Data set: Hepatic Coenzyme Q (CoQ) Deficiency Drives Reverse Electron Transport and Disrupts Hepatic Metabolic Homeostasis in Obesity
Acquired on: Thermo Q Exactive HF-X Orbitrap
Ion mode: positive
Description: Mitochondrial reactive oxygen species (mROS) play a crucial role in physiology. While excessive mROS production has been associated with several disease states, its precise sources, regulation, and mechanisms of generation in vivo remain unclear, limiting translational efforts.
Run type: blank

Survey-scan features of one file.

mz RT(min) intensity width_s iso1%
138.993 7.79 1.2e4 27 -
70.066 7.79 9.9e3 29 -
299.183 7.82 1.2e4 47 -
225.110 7.82 1.1e4 9 -
127.076 7.82 8.6e3 16 -
308.886 7.84 4.1e4 155 -
356.914 7.84 1.5e4 28 -
183.150 7.84 1.5e4 46 -
72.082 7.84 1.3e4 22 -
219.112 7.84 1.0e4 31 -
291.253 7.84 8.2e3 16 -
570.848 7.86 1.0e4 26 -
371.197 7.86 9.4e3 17 -
540.777 7.86 9.0e3 8 -
409.272 7.86 8.4e3 19 -
252.940 7.88 2.3e4 46 -
316.212 7.88 1.3e4 30 -
302.196 7.88 8.7e3 19 -
524.812 7.91 1.1e4 15 -
187.005 7.91 1.0e4 38 -
145.097 7.91 1.0e4 20 -
477.310 7.91 9.6e3 15 -
250.942 7.93 3.5e4 40 -
138.092 7.93 1.4e4 47 -
317.115 7.93 1.0e4 9 -
157.029 7.93 1.0e4 25 -
238.192 7.93 9.3e3 15 -
148.112 7.95 9.0e3 14 -
206.166 7.95 8.9e3 13 -
136.950 7.98 1.8e4 114 -
480.822 7.98 1.7e4 137 -
144.951 7.98 1.3e4 7 -
111.922 7.98 9.6e3 20 -
139.972 7.98 9.1e3 7 -
281.090 8.00 1.6e4 124 -
208.939 8.00 1.0e4 14 -
182.191 8.00 9.5e3 21 -
150.092 8.00 8.5e3 12 -
203.035 8.02 1.7e4 59 -
195.074 8.02 1.6e4 7 -
446.847 8.02 1.6e4 88 -
131.118 8.04 1.1e4 16 -
243.183 8.04 1.1e4 11 -
210.957 8.04 9.3e3 20 -
90.056 8.04 8.8e3 12 -
330.987 8.04 8.3e3 12 -
148.095 8.06 1.3e4 11 -
493.813 8.06 8.4e3 12 -
449.338 8.08 1.6e4 49 -
298.111 8.08 1.1e4 45 -
257.073 8.08 9.5e3 16 -
120.983 8.08 8.1e3 8 -
164.007 8.11 3.9e4 85 -
133.080 8.11 1.4e4 115 -
429.240 8.11 1.1e4 14 -
114.069 8.11 1.0e4 40 -
277.072 8.11 8.7e3 14 -
167.155 8.16 1.2e4 45 -
269.209 8.16 9.0e3 8 -
268.999 8.16 7.9e3 12 -
184.889 8.16 7.6e3 12 -
285.179 8.18 2.4e4 50 -
163.112 8.18 1.6e4 261 -
223.097 8.18 1.3e4 16 -
229.034 8.18 1.2e4 10 -
498.872 8.18 1.2e4 56 -
236.212 8.18 1.1e4 44 -
109.077 8.18 1.1e4 14 -
200.005 8.18 9.7e3 30 -
292.876 8.18 9.2e3 19 -
199.170 8.18 8.9e3 32 -
324.148 8.20 1.7e4 74 -
218.896 8.20 1.4e4 72 -
72.045 8.20 1.4e4 10 -
259.061 8.20 1.3e4 71 -
170.097 8.23 1.3e4 27 -
182.081 8.23 7.1e3 12 -
293.103 8.25 2.3e4 98 -
520.333 8.25 1.9e4 30 -
477.310 8.25 1.4e4 19 -
174.113 8.25 1.2e4 23 -
253.176 8.25 1.2e4 40 -
217.163 8.25 1.0e4 46 -
86.097 8.27 1.1e4 13 -
217.047 8.27 9.2e3 28 -
106.958 8.27 8.2e3 12 -
297.202 8.29 1.9e4 59 -
159.008 8.29 1.5e4 61 -
239.082 8.29 1.4e4 75 -
186.186 8.29 1.3e4 42 -
188.176 8.29 1.2e4 16 -
156.981 8.29 1.2e4 15 -
360.128 8.29 9.9e3 18 -
414.850 8.29 9.6e3 9 -
141.066 8.29 8.4e3 18 -
195.074 8.31 1.9e4 18 -
196.918 8.31 1.2e4 11 -
437.236 8.31 1.1e4 6 -
251.056 8.33 1.7e4 110 -
262.192 8.33 1.5e4 126 -
394.887 8.33 1.5e4 45 -
229.236 8.33 1.2e4 13 -
474.911 8.33 1.1e4 20 -
243.134 8.33 1.1e4 25 -
314.142 8.33 8.3e3 11 -
195.173 8.35 2.2e4 27 -
410.851 8.35 1.9e4 65 -
239.217 8.35 1.5e4 91 -
153.139 8.35 1.3e4 12 -
200.005 8.35 1.2e4 39 -
152.107 8.35 9.8e3 33 -
105.996 8.35 9.4e3 15 -
252.144 8.35 8.0e3 12 -
178.116 8.38 3.2e4 123 -
468.894 8.38 1.8e4 66 -
184.972 8.38 1.6e4 44 -
145.015 8.38 1.4e4 8 -
158.165 8.38 1.3e4 20 -
297.953 8.38 1.2e4 16 -
321.952 8.40 1.4e4 53 -
540.777 8.40 1.2e4 16 -
144.063 8.42 3.9e4 62 -
368.841 8.42 2.1e4 62 -
193.144 8.42 1.2e4 6 -
266.173 8.42 1.2e4 5 -
337.129 8.42 1.2e4 9 -
142.006 8.45 2.8e4 53 -
231.084 8.45 2.7e4 54 -
236.897 8.45 2.4e4 57 -
474.805 8.45 1.7e4 69 -
166.134 8.45 1.2e4 20 -
444.932 8.47 1.9e4 57 -
72.082 8.47 1.7e4 229 -
247.004 8.47 1.4e4 49 -
221.975 8.47 1.3e4 32 -
177.981 8.47 1.2e4 6 -
87.092 8.47 1.0e4 6 -
182.129 8.47 9.9e3 10 -
388.342 8.47 9.8e3 18 -
106.066 8.49 1.7e4 425 -
219.037 8.49 1.6e4 40 -
299.183 8.49 1.3e4 47 -
484.925 8.49 1.1e4 11 -
188.092 8.49 1.1e4 25 -
125.071 8.49 9.6e3 25 -
131.163 8.49 9.4e3 20 -
194.103 8.49 9.3e3 8 -
114.069 8.49 9.3e3 13 -
450.949 8.51 1.9e4 50 -
516.816 8.53 1.6e4 110 -
80.989 8.53 1.5e4 21 -
101.108 8.53 1.1e4 11 -
111.056 8.53 1.1e4 32 -
266.975 8.53 9.7e3 21 -
140.999 8.55 2.5e4 51 -
179.126 8.55 2.0e4 117 -
396.866 8.55 1.1e4 75 -
526.935 8.55 8.4e3 16 -
297.991 8.58 3.8e4 50 -
256.965 8.58 2.9e4 44 -
196.181 8.58 2.4e4 135 -
426.988 8.58 2.2e4 43 -
204.016 8.58 1.8e4 53 -
157.029 8.58 1.5e4 53 -
183.033 8.58 1.3e4 36 -
325.144 8.58 1.2e4 20 -
116.071 8.58 1.2e4 17 -
253.176 8.58 1.1e4 17 -
244.191 8.58 1.0e4 8 -
130.958 8.58 9.5e3 16 -
202.994 8.58 9.3e3 15 -
139.972 8.60 2.1e4 20 -
510.799 8.60 1.7e4 24 -
210.957 8.60 1.6e4 23 -
118.123 8.60 1.6e4 69 -
449.338 8.60 1.5e4 30 -
214.896 8.60 1.3e4 50 -
143.118 8.60 1.3e4 34 -
181.982 8.62 2.7e4 44 -
166.052 8.62 2.0e4 50 -
274.975 8.62 1.9e4 47 -
201.074 8.62 9.9e3 12 -
198.186 8.62 9.6e3 11 -
556.808 8.62 7.7e3 9 -
182.026 8.65 1.7e4 65 -
209.102 8.65 1.7e4 33 -
147.992 8.65 1.6e4 36 -
252.207 8.65 1.4e4 23 -
299.971 8.65 1.4e4 43 -
219.018 8.65 1.2e4 20 -
113.071 8.65 1.1e4 12 -
223.116 8.65 1.1e4 16 -
346.871 8.67 1.4e4 8 -
125.025 8.67 1.3e4 34 -
120.983 8.67 1.2e4 41 -
121.085 8.67 1.0e4 8 -
429.240 8.67 8.9e3 9 -
502.974 8.67 8.8e3 16 -
386.890 8.69 3.5e4 68 -
146.165 8.69 2.6e4 57 -
181.974 8.69 2.6e4 36 -
214.954 8.69 2.3e4 47 -
112.100 8.69 1.4e4 12 -
255.981 8.71 3.5e4 47 -
402.922 8.71 3.3e4 51 -
492.855 8.71 1.9e4 58 -
198.971 8.71 1.9e4 88 -
316.212 8.71 1.2e4 9 -
241.050 8.73 3.1e4 53 -
263.985 8.73 2.7e4 49 -
426.883 8.73 2.3e4 51 -
234.197 8.73 1.9e4 63 -
184.046 8.73 1.8e4 54 -
384.977 8.73 1.8e4 59 -
106.958 8.73 1.4e4 48 -
484.925 8.73 1.1e4 20 -
236.212 8.73 9.8e3 9 -
532.847 8.73 8.1e3 16 -
171.960 8.75 2.7e4 57 -
95.061 8.75 1.4e4 104 -
172.989 8.75 1.3e4 32 -
148.096 8.75 1.0e4 11 -
322.898 8.75 8.6e3 15 -
140.032 8.78 2.1e4 32 -
182.024 8.78 1.9e4 57 -
298.937 8.78 1.7e4 58 -
265.887 8.78 1.5e4 30 -
141.984 8.78 9.9e3 11 -
278.908 8.80 3.7e4 60 -
172.944 8.80 2.8e4 51 -
195.018 8.80 2.2e4 51 -
279.942 8.80 1.9e4 54 -
224.128 8.80 1.2e4 54 -
166.134 8.80 1.1e4 29 -
428.862 8.80 1.1e4 15 -
182.165 8.80 1.1e4 28 -
229.236 8.80 1.0e4 16 -
420.971 8.82 2.2e4 51 -
219.018 8.82 1.5e4 8 -
263.135 8.82 1.3e4 12 -
378.960 8.84 2.9e4 44 -
176.983 8.84 2.4e4 50 -
280.926 8.84 2.4e4 53 -
278.938 8.84 1.8e4 38 -
460.963 8.84 1.7e4 39 -
130.098 8.84 1.7e4 142 -
297.953 8.84 1.3e4 9 -
260.906 8.84 1.2e4 18 -
284.868 8.84 1.1e4 8 -
288.290 8.84 9.9e3 14 -
114.067 8.84 8.5e3 11 -
158.097 8.84 8.1e3 13 -
130.933 8.87 3.5e4 57 -
362.929 8.87 3.4e4 54 -
213.970 8.87 3.0e4 54 -
99.979 8.87 2.1e4 43 -
121.085 8.87 1.4e4 64 -
126.022 8.87 1.1e4 22 -
126.092 8.87 1.0e4 15 -
267.885 8.89 1.5e4 20 -
263.911 8.91 1.9e4 58 -
183.033 8.91 1.5e4 7 -
302.196 8.91 1.3e4 22 -
281.090 8.91 1.1e4 19 -
116.002 8.91 1.1e4 15 -
95.061 8.94 1.2e4 13 -
170.129 8.96 3.1e4 69 -
144.950 8.96 2.9e4 47 -
218.975 8.96 2.8e4 41 -
139.972 8.96 1.9e4 24 -
118.123 8.96 1.7e4 66 -
187.945 8.96 1.4e4 69 -
131.118 8.96 1.3e4 71 -
114.069 8.96 1.3e4 41 -
115.123 8.96 1.2e4 20 -
344.153 8.99 1.0e4 33 -
145.015 9.01 3.0e4 23 -
255.182 9.01 1.8e4 63 -
226.108 9.01 1.6e4 57 -
206.165 9.01 1.4e4 49 -
238.192 9.01 1.2e4 33 -
298.111 9.01 1.2e4 21 -
429.240 9.01 1.2e4 20 -
95.086 9.01 1.1e4 19 -
310.132 9.01 1.1e4 9 -
132.102 9.04 1.7e4 182 -
199.009 9.04 1.7e4 72 -
147.013 9.04 1.5e4 32 -
157.123 9.04 1.5e4 34 -
197.989 9.04 1.4e4 45 -
174.973 9.04 1.3e4 9 -
223.116 9.04 1.2e4 18 -
72.045 9.04 1.2e4 20 -
101.060 9.04 1.2e4 15 -
346.132 9.04 1.1e4 25 -
165.076 9.04 1.1e4 9 -
241.059 9.04 9.0e3 13 -
174.113 9.06 2.8e4 18 -
194.103 9.06 2.0e4 50 -
182.081 9.06 1.4e4 89 -
188.092 9.06 1.2e4 48 -
170.081 9.06 1.2e4 10 -
113.071 9.06 1.1e4 35 -
143.118 9.06 9.2e3 8 -
144.919 9.06 8.7e3 21 -
310.878 9.08 1.9e4 18 -
190.108 9.08 1.9e4 13 -
228.196 9.08 1.5e4 110 -
209.102 9.08 1.3e4 23 -
148.095 9.08 1.1e4 35 -
143.082 9.08 1.1e4 9 -
85.052 9.08 1.1e4 13 -
277.201 9.10 1.3e4 36 -
172.989 9.10 1.3e4 18 -
146.948 9.10 1.3e4 51 -
120.012 9.10 1.3e4 59 -
207.113 9.10 1.2e4 10 -
200.201 9.10 1.1e4 21 -
125.071 9.10 1.1e4 27 -
167.155 9.10 8.5e3 9 -
419.316 9.10 8.4e3 12 -
240.907 9.13 2.1e4 28 -
280.899 9.13 1.7e4 37 -
142.087 9.13 1.1e4 8 -
124.076 9.13 8.6e3 14 -
246.924 9.15 2.0e4 26 -
198.896 9.15 1.6e4 31 -
199.930 9.15 1.5e4 20 -
75.101 9.15 1.3e4 94 -
238.889 9.15 1.3e4 12 -
346.871 9.15 1.1e4 11 -
286.916 9.15 1.1e4 7 -
270.885 9.17 3.0e4 15 -
145.097 9.17 2.0e4 82 -
322.910 9.17 1.9e4 48 -
304.860 9.17 1.8e4 28 -
283.045 9.17 1.7e4 40 -
195.173 9.17 1.6e4 16 -
195.074 9.17 1.6e4 10 -
262.888 9.17 1.2e4 7 -
211.096 9.17 1.2e4 14 -
229.034 9.17 1.1e4 11 -
325.144 9.17 1.0e4 11 -
265.887 9.17 9.9e3 18 -
199.170 9.20 1.2e4 66 -
189.053 9.20 1.2e4 6 -
376.849 9.20 1.1e4 6 -
236.213 9.20 9.9e3 16 -
116.002 9.20 7.4e3 8 -
324.148 9.24 1.9e4 163 -
239.082 9.24 1.4e4 121 -
107.086 9.24 8.6e3 16 -
382.301 9.27 1.5e4 36 -
141.066 9.27 1.3e4 80 -
156.981 9.27 1.2e4 17 -
152.107 9.27 9.7e3 13 -
288.290 9.27 9.5e3 19 -
105.034 9.27 9.3e3 8 -
121.029 9.27 8.5e3 6 -
153.074 9.29 1.3e4 67 -
251.047 9.29 1.2e4 14 -
154.086 9.29 1.1e4 41 -
264.955 9.29 9.1e3 8 -
425.215 9.29 8.7e3 8 -
219.109 9.31 1.2e4 17 -
75.056 9.31 1.1e4 10 -
182.166 9.31 9.9e3 7 -
166.052 9.31 8.3e3 12 -
84.045 9.33 1.1e4 20 -
175.083 9.33 8.8e3 11 -
239.089 9.33 8.7e3 5 -
110.097 9.33 8.4e3 11 -
195.073 9.35 1.9e4 121 -
266.173 9.35 1.8e4 241 -
195.100 9.35 1.3e4 40 -
211.096 9.35 8.3e3 23 -
162.907 9.38 2.5e4 20 -
97.065 9.38 1.4e4 35 -
350.187 9.38 1.1e4 8 -
224.882 9.40 1.9e4 19 -
303.087 9.40 1.8e4 133 -
240.181 9.40 1.3e4 54 -
98.061 9.40 1.1e4 26 -
87.092 9.40 1.1e4 52 -
403.151 9.40 8.0e3 5 -
264.955 9.42 1.1e4 22 -
101.060 9.42 1.1e4 10 -
290.853 9.45 1.3e4 11 -
96.045 9.45 1.0e4 34 -
148.097 9.45 8.3e3 11 -
316.189 9.47 3.1e4 197 -
242.973 9.47 1.5e4 68 -
180.063 9.47 1.4e4 82 -
152.127 9.47 1.2e4 30 -
244.191 9.47 1.2e4 47 -
208.181 9.49 2.9e4 201 -
206.166 9.49 1.2e4 27 -
352.876 9.49 1.2e4 8 -
156.102 9.49 9.4e3 11 -
372.231 9.49 8.2e3 11 -
